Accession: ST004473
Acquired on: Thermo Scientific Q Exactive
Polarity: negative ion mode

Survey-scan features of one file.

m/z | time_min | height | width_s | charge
269.140 | 2.33 | 9.1e4 | 6 | -
143.991 | 2.33 | 9.0e4 | 32 | -
168.067 | 2.33 | 7.2e4 | 6 | -
365.267 | 2.33 | 5.2e4 | 6 | -
379.252 | 2.33 | 1.4e5 | 5 | 1
267.233 | 2.33 | 8.7e4 | 8 | -
357.938 | 2.33 | 8.5e4 | 12 | -
278.001 | 2.33 | 5.1e4 | 18 | -
124.984 | 2.33 | 5.0e4 | 12 | -
338.931 | 2.33 | 4.9e4 | 9 | -
277.217 | 2.33 | 4.3e4 | 6 | -
417.905 | 2.33 | 4.3e4 | 11 | -
339.927 | 2.34 | 1.5e5 | 11 | -
915.599 | 2.34 | 1.1e5 | 6 | 1
150.056 | 2.34 | 7.3e4 | 15 | -
451.151 | 2.34 | 6.6e4 | 6 | -
95.952 | 2.34 | 5.1e4 | 9 | -
537.489 | 2.34 | 4.0e4 | 6 | -
343.899 | 2.34 | 3.9e4 | 19 | -
539.505 | 2.35 | 2.5e5 | 4 | 1
182.046 | 2.35 | 1.5e5 | 8 | -
256.105 | 2.35 | 1.3e5 | 3 | -
177.997 | 2.35 | 1.0e5 | 5 | -
851.771 | 2.35 | 7.3e4 | 6 | 1
200.986 | 2.35 | 6.3e4 | 19 | -
122.025 | 2.35 | 5.3e4 | 9 | -
337.236 | 2.35 | 4.8e4 | 4 | -
421.876 | 2.35 | 3.6e4 | 12 | -
283.418 | 2.36 | 4.1e5 | 5 | 1
283.114 | 2.36 | 3.2e5 | 5 | -
351.221 | 2.36 | 1.3e5 | 5 | -
301.238 | 2.36 | 1.0e5 | 5 | -
773.589 | 2.36 | 9.0e4 | 8 | -
271.228 | 2.36 | 6.3e4 | 7 | -
975.621 | 2.36 | 5.3e4 | 7 | 1
221.987 | 2.36 | 5.3e4 | 4 | -
258.240 | 2.36 | 4.2e4 | 5 | -
447.135 | 2.37 | 2.2e5 | 5 | 1
511.473 | 2.37 | 1.9e5 | 5 | 1
256.367 | 2.37 | 1.3e5 | 4 | -
138.056 | 2.37 | 7.8e4 | 6 | -
107.050 | 2.37 | 5.0e4 | 7 | -
287.612 | 2.37 | 4.9e4 | 4 | -
427.307 | 2.37 | 4.1e4 | 3 | -
529.463 | 2.38 | 2.7e5 | 8 | 1
823.740 | 2.38 | 9.0e4 | 5 | 1
243.900 | 2.38 | 4.3e4 | 12 | -
658.527 | 2.38 | 3.9e4 | 9 | -
697.293 | 2.39 | 9.7e4 | 7 | -
698.287 | 2.39 | 9.7e4 | 7 | 1
679.318 | 2.39 | 7.4e4 | 7 | 1
774.592 | 2.39 | 6.6e4 | 7 | -
145.051 | 2.39 | 5.2e4 | 23 | -
669.532 | 2.39 | 5.0e4 | 8 | -
891.531 | 2.39 | 4.9e4 | 5 | -
473.400 | 2.39 | 4.8e4 | 8 | -
239.202 | 2.39 | 4.7e4 | 10 | -
254.031 | 2.39 | 4.6e4 | 6 | -
171.012 | 2.39 | 4.6e4 | 5 | -
681.297 | 2.39 | 4.1e4 | 7 | -
621.474 | 2.39 | 3.5e4 | 8 | -
599.490 | 2.40 | 2.1e5 | 9 | 1
275.046 | 2.40 | 9.4e4 | 10 | -
214.109 | 2.40 | 8.5e4 | 6 | -
163.040 | 2.40 | 7.0e4 | 10 | -
277.181 | 2.40 | 5.3e4 | 6 | -
313.239 | 2.40 | 5.2e4 | 6 | -
249.150 | 2.40 | 4.1e4 | 7 | -
301.217 | 2.41 | 1.9e5 | 8 | 1
701.558 | 2.41 | 1.5e5 | 7 | -
613.505 | 2.41 | 9.3e4 | 8 | 1
657.559 | 2.41 | 8.4e4 | 8 | -
641.537 | 2.41 | 7.0e4 | 8 | 1
630.496 | 2.41 | 6.4e4 | 10 | 1
671.547 | 2.41 | 4.0e4 | 8 | -
126.936 | 2.41 | 3.7e4 | 7 | -
251.014 | 2.42 | 1.0e5 | 8 | -
225.186 | 2.42 | 4.5e4 | 5 | -
127.034 | 2.42 | 3.6e4 | 6 | -
154.015 | 2.43 | 2.6e5 | 8 | -
585.329 | 2.43 | 9.9e4 | 7 | -
293.176 | 2.44 | 2.1e5 | 7 | 1
655.422 | 2.44 | 2.0e5 | 13 | 1
149.024 | 2.44 | 1.0e5 | 9 | -
729.589 | 2.44 | 6.7e4 | 7 | 1
702.562 | 2.44 | 5.8e4 | 9 | -
107.036 | 2.44 | 4.4e4 | 11 | -
715.443 | 2.44 | 3.9e4 | 7 | -
233.155 | 2.45 | 3.5e5 | 11 | 1
683.584 | 2.45 | 9.9e4 | 8 | 1
167.038 | 2.45 | 3.8e4 | 6 | -
255.365 | 2.46 | 6.8e4 | 7 | -
253.124 | 2.46 | 6.2e4 | 4 | -
95.010 | 2.47 | 5.0e4 | 15 | -
101.981 | 2.48 | 4.7e4 | 14 | -
188.952 | 2.49 | 2.5e5 | 3 | -
190.949 | 2.49 | 1.5e5 | 3 | -
305.024 | 2.49 | 7.3e4 | 7 | -
120.045 | 2.49 | 6.7e4 | 3 | -
176.986 | 2.49 | 3.5e4 | 15 | -
396.349 | 2.50 | 3.6e5 | 5 | 1
242.176 | 2.50 | 2.6e5 | 5 | -
297.047 | 2.50 | 1.9e5 | 6 | -
164.035 | 2.50 | 1.6e5 | 3 | -
221.082 | 2.50 | 1.3e5 | 5 | -
343.171 | 2.50 | 1.0e5 | 5 | -
487.400 | 2.50 | 9.4e4 | 3 | -
213.015 | 2.50 | 8.7e4 | 6 | -
265.181 | 2.50 | 6.9e4 | 5 | -
151.061 | 2.50 | 6.4e4 | 11 | -
210.932 | 2.50 | 6.3e4 | 3 | -
200.093 | 2.50 | 6.1e4 | 3 | -
367.359 | 2.50 | 5.7e4 | 5 | -
173.118 | 2.50 | 5.6e4 | 5 | -
132.045 | 2.50 | 5.1e4 | 10 | -
118.918 | 2.50 | 5.0e4 | 4 | -
515.432 | 2.50 | 4.9e4 | 3 | -
247.170 | 2.50 | 4.5e4 | 3 | -
239.129 | 2.50 | 4.4e4 | 16 | -
116.921 | 2.50 | 4.1e4 | 5 | -
120.987 | 2.50 | 3.8e4 | 12 | -
181.992 | 2.50 | 3.8e4 | 10 | -
443.248 | 2.51 | 3.4e5 | 7 | -
149.009 | 2.51 | 2.9e5 | 5 | -
373.046 | 2.51 | 2.1e5 | 4 | -
133.992 | 2.51 | 1.3e5 | 5 | -
137.987 | 2.51 | 1.2e5 | 4 | -
166.040 | 2.51 | 1.1e5 | 5 | -
312.299 | 2.51 | 1.1e5 | 6 | -
119.947 | 2.51 | 1.0e5 | 5 | -
221.155 | 2.51 | 7.8e4 | 3 | -
447.064 | 2.51 | 7.8e4 | 3 | -
295.228 | 2.51 | 6.6e4 | 9 | -
136.017 | 2.51 | 4.7e4 | 16 | -
301.166 | 2.52 | 3.9e5 | 5 | -
431.337 | 2.52 | 3.9e5 | 5 | 1
501.416 | 2.52 | 3.6e5 | 5 | 1
113.024 | 2.52 | 3.0e5 | 6 | -
498.274 | 2.52 | 3.0e5 | 4 | -
208.935 | 2.52 | 2.6e5 | 4 | -
613.542 | 2.52 | 2.5e5 | 5 | 1
91.022 | 2.52 | 2.4e5 | 3 | -
539.252 | 2.52 | 2.1e5 | 5 | -
367.213 | 2.52 | 1.8e5 | 4 | -
421.334 | 2.52 | 1.7e5 | 2 | -
641.573 | 2.52 | 1.7e5 | 2 | 1
448.328 | 2.52 | 1.6e5 | 3 | -
314.078 | 2.52 | 1.5e5 | 5 | -
374.475 | 2.52 | 1.4e5 | 6 | -
487.363 | 2.52 | 1.2e5 | 2 | -
809.519 | 2.52 | 1.1e5 | 3 | -
529.447 | 2.52 | 9.8e4 | 2 | -
434.553 | 2.52 | 9.8e4 | 3 | -
395.244 | 2.52 | 9.3e4 | 6 | -
116.035 | 2.52 | 8.4e4 | 49 | -
225.025 | 2.52 | 8.1e4 | 11 | -
419.602 | 2.52 | 7.9e4 | 3 | -
403.565 | 2.52 | 7.3e4 | 5 | -
459.370 | 2.52 | 7.1e4 | 4 | -
361.188 | 2.53 | 3.6e5 | 4 | -
436.245 | 2.53 | 3.1e5 | 6 | -
792.575 | 2.53 | 3.0e5 | 3 | 1
299.259 | 2.53 | 2.4e5 | 6 | -
421.227 | 2.53 | 2.3e5 | 5 | -
326.188 | 2.53 | 1.7e5 | 3 | -
524.270 | 2.53 | 1.7e5 | 3 | -
401.088 | 2.53 | 1.4e5 | 3 | -
211.134 | 2.53 | 1.3e5 | 5 | -
422.230 | 2.53 | 1.1e5 | 2 | -
339.327 | 2.53 | 9.3e4 | 7 | -
104.458 | 2.53 | 6.9e4 | 6 | -
196.025 | 2.53 | 4.1e4 | 6 | -
457.226 | 2.54 | 3.8e5 | 4 | 1
283.112 | 2.54 | 3.6e5 | 10 | -
467.244 | 2.54 | 2.9e5 | 4 | -
411.225 | 2.54 | 2.7e5 | 7 | -
374.014 | 2.54 | 1.5e5 | 3 | -
266.078 | 2.54 | 6.0e4 | 19 | -
168.981 | 2.54 | 4.4e4 | 5 | -
715.610 | 2.55 | 2.7e5 | 7 | 1
400.307 | 2.55 | 2.3e5 | 8 | -
240.059 | 2.55 | 2.1e5 | 7 | -
374.478 | 2.55 | 1.3e5 | 4 | -
184.823 | 2.55 | 1.2e5 | 4 | -
126.056 | 2.55 | 5.0e4 | 5 | -
722.599 | 2.56 | 4.1e5 | 6 | -
358.305 | 2.56 | 2.8e5 | 9 | -
179.035 | 2.56 | 1.8e5 | 6 | -
421.309 | 2.56 | 1.8e5 | 6 | 1
415.307 | 2.56 | 1.5e5 | 7 | -
119.947 | 2.56 | 1.4e5 | 8 | -
110.958 | 2.56 | 1.4e5 | 5 | -
309.174 | 2.56 | 1.3e5 | 5 | -
465.258 | 2.56 | 1.3e5 | 5 | -
748.602 | 2.56 | 6.4e4 | 3 | -
412.219 | 2.57 | 3.8e5 | 7 | -
764.543 | 2.57 | 2.0e5 | 4 | -
585.510 | 2.57 | 1.5e5 | 11 | -
180.827 | 2.57 | 1.3e5 | 3 | -
100.856 | 2.57 | 8.1e4 | 9 | -
95.976 | 2.57 | 6.7e4 | 14 | -
353.200 | 2.57 | 5.2e4 | 18 | -
182.825 | 2.58 | 2.8e5 | 5 | -
267.091 | 2.58 | 1.4e5 | 9 | -
763.521 | 2.58 | 8.4e4 | 7 | -
99.926 | 2.58 | 8.2e4 | 7 | -
669.163 | 2.58 | 8.0e4 | 7 | -
118.005 | 2.58 | 7.9e4 | 4 | -
393.028 | 2.58 | 7.5e4 | 5 | -
100.934 | 2.58 | 7.2e4 | 6 | -
377.281 | 2.59 | 2.8e5 | 9 | -
405.313 | 2.59 | 2.4e5 | 4 | -
269.249 | 2.59 | 2.1e5 | 8 | -
253.145 | 2.59 | 7.9e4 | 7 | -
393.527 | 2.59 | 6.4e4 | 6 | -
94.083 | 2.59 | 6.2e4 | 7 | -
163.896 | 2.60 | 3.8e5 | 7 | -
100.737 | 2.60 | 3.7e5 | 8 | -
165.894 | 2.60 | 3.5e5 | 7 | -
271.228 | 2.60 | 2.0e5 | 6 | -
747.599 | 2.60 | 1.8e5 | 6 | -
496.239 | 2.60 | 1.4e5 | 3 | -
100.869 | 2.60 | 1.4e5 | 6 | -
659.547 | 2.60 | 3.4e5 | 6 | 1
377.274 | 2.60 | 2.3e5 | 6 | -
78.941 | 2.60 | 2.0e5 | 9 | -
199.007 | 2.60 | 6.8e4 | 11 | -
372.275 | 2.61 | 3.3e5 | 8 | -
97.450 | 2.61 | 1.8e5 | 7 | -
164.035 | 2.61 | 1.5e5 | 4 | -
791.552 | 2.61 | 1.3e5 | 6 | 1
224.028 | 2.61 | 1.2e5 | 8 | -
140.986 | 2.61 | 6.6e4 | 11 | -
77.934 | 2.61 | 5.3e4 | 5 | -
373.261 | 2.62 | 3.6e5 | 8 | -
297.244 | 2.62 | 3.2e5 | 7 | -
436.273 | 2.62 | 2.6e5 | 3 | -
371.281 | 2.62 | 2.3e5 | 6 | -
393.302 | 2.62 | 1.8e5 | 4 | -
487.400 | 2.62 | 1.5e5 | 3 | -
333.091 | 2.62 | 1.1e5 | 5 | -
110.958 | 2.62 | 7.0e4 | 4 | -
639.501 | 2.62 | 6.7e4 | 6 | -
361.480 | 2.62 | 6.7e4 | 6 | -
223.134 | 2.62 | 5.7e4 | 11 | -
80.012 | 2.62 | 4.0e4 | 6 | -
389.202 | 2.63 | 3.9e5 | 7 | 1
347.244 | 2.63 | 2.3e5 | 8 | -
407.257 | 2.63 | 2.0e5 | 2 | -
449.173 | 2.63 | 1.8e5 | 4 | -
96.960 | 2.63 | 1.8e5 | 9 | -
389.178 | 2.63 | 1.6e5 | 9 | -
293.179 | 2.63 | 1.5e5 | 16 | -
196.994 | 2.63 | 1.2e5 | 3 | -
92.051 | 2.63 | 1.1e5 | 3 | -
117.056 | 2.63 | 1.1e5 | 3 | -
375.044 | 2.63 | 1.1e5 | 7 | -
192.049 | 2.63 | 5.4e4 | 4 | -
413.197 | 2.64 | 3.2e5 | 7 | 1
279.124 | 2.64 | 1.7e5 | 4 | -
143.071 | 2.64 | 1.6e5 | 51 | -
150.002 | 2.64 | 1.4e5 | 30 | -
253.217 | 2.64 | 1.0e5 | 4 | -
361.041 | 2.64 | 9.8e4 | 4 | -
127.003 | 2.64 | 5.1e4 | 4 | -
461.348 | 2.65 | 2.6e5 | 6 | 1
389.206 | 2.65 | 2.5e5 | 8 | 1
459.202 | 2.65 | 1.6e5 | 3 | -
159.064 | 2.65 | 1.6e5 | 9 | -
103.040 | 2.65 | 1.5e5 | 46 | -
457.188 | 2.65 | 1.2e5 | 4 | -
144.975 | 2.65 | 8.0e4 | 5 | -
470.243 | 2.66 | 2.8e5 | 8 | -
333.229 | 2.66 | 2.1e5 | 6 | -
214.108 | 2.66 | 1.9e5 | 5 | -
511.220 | 2.66 | 1.9e5 | 10 | -
436.291 | 2.66 | 1.5e5 | 5 | -
228.205 | 2.66 | 1.1e5 | 6 | -
451.307 | 2.66 | 1.1e5 | 9 | -
495.120 | 2.66 | 8.5e4 | 3 | -
743.474 | 2.66 | 8.5e4 | 3 | -
155.071 | 2.66 | 8.4e4 | 32 | -
493.123 | 2.66 | 8.2e4 | 6 | -
510.224 | 2.66 | 4.7e4 | 10 | -
476.193 | 2.66 | 4.5e4 | 3 | -
177.092 | 2.66 | 4.1e4 | 23 | -
403.270 | 2.67 | 2.6e5 | 5 | -
135.045 | 2.67 | 2.6e5 | 6 | -
114.936 | 2.67 | 1.4e5 | 3 | -
227.104 | 2.67 | 1.4e5 | 4 | -
443.223 | 2.67 | 1.3e5 | 5 | -
215.015 | 2.67 | 9.9e4 | 3 | -
127.076 | 2.67 | 9.4e4 | 2 | -
127.040 | 2.67 | 9.3e4 | 35 | -
132.082 | 2.67 | 9.3e4 | 6 | -
419.302 | 2.67 | 7.8e4 | 6 | -
298.247 | 2.67 | 6.4e4 | 7 | -
455.220 | 2.67 | 6.1e4 | 5 | -
421.227 | 2.68 | 2.9e5 | 9 | 1
202.051 | 2.68 | 2.7e5 | 6 | -
453.222 | 2.68 | 9.1e4 | 5 | -
92.034 | 2.68 | 8.5e4 | 43 | -
100.986 | 2.68 | 8.0e4 | 14 | -
169.850 | 2.68 | 7.8e4 | 4 | -
125.097 | 2.68 | 7.4e4 | 5 | -
224.057 | 2.68 | 6.6e4 | 4 | -
299.027 | 2.68 | 6.4e4 | 4 | -
375.508 | 2.68 | 6.4e4 | 4 | -
453.204 | 2.68 | 6.1e4 | 3 | -
163.076 | 2.69 | 3.5e5 | 6 | -
445.199 | 2.69 | 3.1e5 | 5 | -
487.174 | 2.69 | 1.2e5 | 4 | -
489.171 | 2.69 | 1.1e5 | 5 | -
162.020 | 2.69 | 1.1e5 | 21 | -
213.150 | 2.69 | 1.1e5 | 6 | -
436.246 | 2.69 | 1.1e5 | 5 | -
183.103 | 2.69 | 8.9e4 | 47 | -
448.174 | 2.69 | 7.9e4 | 5 | -
203.083 | 2.69 | 7.2e4 | 4 | -
212.129 | 2.69 | 6.8e4 | 6 | -
171.066 | 2.69 | 6.3e4 | 32 | -
512.223 | 2.69 | 6.3e4 | 5 | -
298.157 | 2.69 | 6.3e4 | 10 | -
148.040 | 2.69 | 5.5e4 | 22 | -
87.003 | 2.69 | 5.5e4 | 3 | -
102.020 | 2.69 | 5.1e4 | 42 | -
98.025 | 2.70 | 1.7e5 | 11 | -
299.259 | 2.70 | 1.7e5 | 7 | -
145.087 | 2.70 | 1.3e5 | 5 | -
373.296 | 2.70 | 1.2e5 | 6 | -
114.936 | 2.70 | 1.2e5 | 3 | -
283.415 | 2.70 | 1.1e5 | 3 | -
373.046 | 2.70 | 1.0e5 | 7 | -
100.934 | 2.70 | 9.5e4 | 6 | -
134.025 | 2.70 | 9.4e4 | 10 | -
149.061 | 2.70 | 8.3e4 | 8 | -
655.552 | 2.70 | 7.7e4 | 8 | -
199.134 | 2.70 | 7.1e4 | 8 | -
266.151 | 2.70 | 7.0e4 | 6 | -
173.082 | 2.70 | 6.6e4 | 11 | -
396.348 | 2.70 | 6.4e4 | 14 | -
119.976 | 2.70 | 5.9e4 | 6 | -
173.957 | 2.70 | 5.7e4 | 19 | -
327.181 | 2.70 | 4.4e4 | 6 | -
171.103 | 2.71 | 2.5e5 | 35 | -
309.102 | 2.71 | 1.0e5 | 4 | -
149.009 | 2.71 | 9.1e4 | 7 | -
191.108 | 2.71 | 8.4e4 | 23 | -
116.934 | 2.71 | 7.1e4 | 4 | -
136.016 | 2.71 | 4.8e4 | 9 | -
393.303 | 2.71 | 4.7e4 | 2 | -
173.118 | 2.71 | 4.4e4 | 5 | -
246.008 | 2.71 | 4.1e4 | 8 | -
87.009 | 2.72 | 2.2e5 | 35 | -
182.046 | 2.72 | 2.0e5 | 18 | -
130.944 | 2.72 | 2.0e5 | 11 | -
208.935 | 2.72 | 1.9e5 | 10 | -
131.071 | 2.72 | 1.6e5 | 4 | -
405.286 | 2.72 | 8.7e4 | 7 | -
107.050 | 2.72 | 8.3e4 | 9 | -
99.926 | 2.72 | 8.2e4 | 9 | -
685.544 | 2.72 | 7.2e4 | 5 | -
114.056 | 2.72 | 6.9e4 | 59 | -
99.045 | 2.72 | 6.8e4 | 6 | -
180.067 | 2.72 | 6.8e4 | 82 | -
84.009 | 2.72 | 6.5e4 | 12 | -
143.991 | 2.72 | 5.8e4 | 7 | -
713.575 | 2.72 | 5.6e4 | 3 | -
213.052 | 2.72 | 4.9e4 | 3 | -
159.103 | 2.72 | 4.4e4 | 13 | -
120.045 | 2.72 | 4.4e4 | 6 | -
186.077 | 2.72 | 4.1e4 | 4 | -
211.098 | 2.72 | 3.9e4 | 2 | -
101.024 | 2.73 | 2.9e5 | 36 | -
169.087 | 2.73 | 1.6e5 | 34 | -
213.015 | 2.73 | 1.1e5 | 9 | -
200.093 | 2.73 | 9.8e4 | 5 | -
137.024 | 2.73 | 9.0e4 | 13 | -
279.164 | 2.73 | 6.5e4 | 7 | -
210.932 | 2.73 | 6.5e4 | 7 | -
116.921 | 2.73 | 6.4e4 | 8 | -
95.010 | 2.73 | 5.4e4 | 13 | -
432.341 | 2.73 | 5.3e4 | 5 | -
489.344 | 2.73 | 5.1e4 | 6 | -
239.129 | 2.73 | 5.1e4 | 9 | -
159.066 | 2.73 | 5.0e4 | 25 | -
215.093 | 2.73 | 4.7e4 | 6 | -
105.979 | 2.73 | 4.4e4 | 5 | -
155.947 | 2.73 | 4.1e4 | 14 | -
168.067 | 2.73 | 4.0e4 | 11 | -
241.145 | 2.73 | 4.0e4 | 6 | -
167.071 | 2.73 | 3.8e4 | 9 | -
201.113 | 2.73 | 3.7e4 | 8 | -
213.964 | 2.73 | 3.7e4 | 5 | -
130.051 | 2.73 | 3.6e4 | 8 | -
200.986 | 2.73 | 3.6e4 | 10 | -
178.051 | 2.73 | 3.6e4 | 9 | -
169.098 | 2.74 | 3.8e5 | 5 | 1
225.062 | 2.74 | 2.3e5 | 5 | -
144.111 | 2.74 | 8.9e4 | 10 | -
